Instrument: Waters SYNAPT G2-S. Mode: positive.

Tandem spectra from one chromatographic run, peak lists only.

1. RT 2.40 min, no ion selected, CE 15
(87.0444;187)
(89.0598;999)
(105.0702;194)
(106.0651;112)
(117.0911;156)
(131.0701;105)
(133.0860;922)
(175.0965;102)
(177.1120;515)
(186.0581;121)
(196.1450;139)
(221.1386;202)
(227.1999;136)
(265.1640;99)
(283.2626;265)
(309.2790;145)
(311.2940;241)
(337.1048;322)
(365.1353;460)
(413.2661;220)
(441.2975;172)
(582.2720;186)
(679.5116;156)
(927.6591;113)
(1036.7695;113)
(1080.7998;100)
(1124.8208;130)
(1168.8478;98)

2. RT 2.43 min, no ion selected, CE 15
(71.0854;100)
(87.0442;191)
(89.0599;999)
(105.0699;180)
(106.0656;116)
(117.0913;159)
(131.0703;126)
(133.0859;930)
(177.1120;458)
(186.0585;121)
(196.1446;137)
(221.1381;174)
(227.2008;140)
(283.2631;249)
(309.2790;131)
(311.2940;239)
(337.1045;325)
(365.1359;412)
(413.2659;252)
(441.2969;227)
(582.2736;235)
(679.5119;153)
(701.4931;115)
(927.6623;109)
(992.7435;102)
(1080.7954;92)
(1124.8258;102)
(1168.8483;101)

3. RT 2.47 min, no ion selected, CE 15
(71.0856;94)
(87.0443;220)
(89.0599;999)
(105.0699;191)
(106.0653;128)
(117.0915;118)
(131.0705;92)
(133.0861;930)
(177.1122;487)
(186.0578;96)
(196.1446;152)
(221.1387;182)
(227.2004;135)
(283.2632;260)
(309.2787;139)
(311.2948;188)
(337.1046;288)
(365.1361;421)
(413.2659;244)
(441.2967;185)
(582.2733;221)
(679.5128;162)
(701.4952;149)
(927.6589;116)
(1036.7716;93)
(1080.7983;115)
(1124.8251;92)
(1168.8535;109)

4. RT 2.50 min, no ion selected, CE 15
(71.0856;99)
(87.0443;220)
(89.0599;999)
(105.0701;162)
(106.0650;122)
(117.0915;166)
(133.0862;881)
(177.1123;469)
(186.0580;101)
(196.1445;144)
(221.1386;185)
(227.2012;142)
(265.1650;102)
(283.2634;239)
(309.2786;149)
(311.2952;243)
(337.1041;323)
(365.1363;434)
(366.1393;98)
(413.2661;306)
(441.2981;245)
(582.2732;217)
(679.5115;163)
(701.4945;104)
(927.6642;95)
(1036.7721;99)
(1124.8258;121)
(1168.8521;101)

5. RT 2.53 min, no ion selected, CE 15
(85.1016;88)
(87.0445;207)
(89.0599;999)
(105.0704;206)
(106.0655;139)
(117.0912;157)
(131.0707;83)
(133.0862;834)
(175.0969;84)
(177.1125;450)
(186.0580;113)
(196.1446;147)
(221.1385;187)
(227.2003;136)
(265.1648;87)
(283.2635;220)
(309.2796;126)
(311.2944;197)
(337.1050;319)
(365.1362;397)
(366.1393;84)
(413.2662;263)
(441.2970;233)
(582.2738;215)
(679.5122;173)
(701.4948;101)
(1080.7990;91)
(1124.8243;100)

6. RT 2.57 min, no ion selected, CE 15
(87.0444;186)
(89.0599;999)
(105.0701;189)
(106.0651;112)
(117.0913;149)
(133.0862;893)
(177.1122;453)
(186.0583;106)
(196.1446;151)
(221.1384;213)
(227.2003;121)
(283.2638;263)
(284.2955;104)
(309.2787;155)
(311.2940;262)
(337.1049;287)
(365.1359;480)
(366.1388;94)
(413.2655;239)
(441.2983;229)
(582.2730;183)
(679.5129;170)
(701.4940;103)
(927.6616;121)
(992.7429;96)
(1036.7700;98)
(1080.7985;112)
(1168.8505;117)

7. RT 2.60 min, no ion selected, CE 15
(71.0858;83)
(87.0440;203)
(89.0599;999)
(105.0703;197)
(106.0651;128)
(117.0910;159)
(133.0860;868)
(177.1122;419)
(186.0580;101)
(196.1442;124)
(221.1386;154)
(227.2008;118)
(265.1645;83)
(283.2631;219)
(309.2788;116)
(311.2944;216)
(337.1049;298)
(365.1357;407)
(366.1394;105)
(413.2664;295)
(441.2968;228)
(582.2719;156)
(679.5108;142)
(701.4923;119)
(927.6602;105)
(1036.7678;94)
(1080.7975;97)
(1168.8497;105)

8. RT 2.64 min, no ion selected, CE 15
(71.0855;96)
(87.0441;231)
(89.0599;999)
(105.0702;163)
(106.0654;118)
(117.0911;148)
(131.0706;93)
(133.0859;943)
(175.0961;91)
(177.1122;461)
(186.0576;96)
(196.1445;132)
(221.1387;195)
(227.2003;124)
(265.1651;105)
(283.2628;244)
(309.2785;126)
(311.2940;232)
(337.1047;270)
(365.1360;420)
(366.1402;94)
(413.2663;289)
(441.2972;260)
(582.2727;175)
(679.5120;146)
(701.4933;121)
(927.6627;102)
(1036.7717;117)

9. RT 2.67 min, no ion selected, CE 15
(85.1015;87)
(87.0444;192)
(89.0599;999)
(105.0701;176)
(106.0655;121)
(117.0913;147)
(131.0706;98)
(133.0861;911)
(175.0967;86)
(177.1122;449)
(196.1446;130)
(221.1385;201)
(227.2004;123)
(283.2635;247)
(309.2784;99)
(311.2944;252)
(337.1048;276)
(365.1358;384)
(413.2662;248)
(441.2979;221)
(582.2725;187)
(679.5091;133)
(701.4919;105)
(948.7195;87)
(992.7469;84)
(1036.7705;103)
(1124.8251;89)
(1168.8523;125)

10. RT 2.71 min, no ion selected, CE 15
(71.0852;99)
(85.1015;101)
(87.0441;202)
(89.0599;999)
(105.0701;207)
(106.0654;114)
(117.0912;172)
(133.0859;973)
(177.1121;498)
(184.0732;121)
(196.1442;133)
(221.1379;151)
(227.2005;140)
(283.2630;230)
(309.2781;157)
(311.2945;220)
(337.1044;250)
(365.1357;304)
(413.2663;233)
(441.2976;295)
(582.2729;344)
(679.5104;169)
(701.4925;127)
(992.7469;95)
(1036.7709;117)
(1080.7969;126)
(1124.8234;109)
(1168.8483;115)

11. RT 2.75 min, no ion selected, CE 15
(87.0444;218)
(89.0599;999)
(105.0703;148)
(106.0652;119)
(117.0910;160)
(131.0706;107)
(133.0862;977)
(177.1122;410)
(186.0581;108)
(196.1443;135)
(199.0363;202)
(221.1383;173)
(227.2011;129)
(283.2626;203)
(309.2784;128)
(311.2939;298)
(337.1047;383)
(365.1357;449)
(366.1392;111)
(413.2660;257)
(441.2972;272)
(473.3000;848)
(474.3038;210)
(489.2731;151)
(582.2733;150)
(679.5119;184)
(701.4929;128)
(1168.8488;109)

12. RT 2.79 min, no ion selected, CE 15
(87.0443;198)
(89.0598;999)
(105.0701;170)
(106.0650;100)
(117.0911;163)
(133.0860;950)
(177.1123;440)
(186.0580;107)
(196.1445;128)
(221.1382;182)
(227.2005;127)
(265.1642;100)
(283.2637;231)
(309.2792;132)
(311.2943;217)
(337.1042;304)
(365.1357;411)
(413.2655;232)
(441.2971;280)
(473.3000;327)
(582.2727;153)
(679.5118;135)
(701.4919;112)
(927.6635;106)
(992.7457;99)
(1080.7996;103)
(1124.8199;109)
(1168.8506;107)
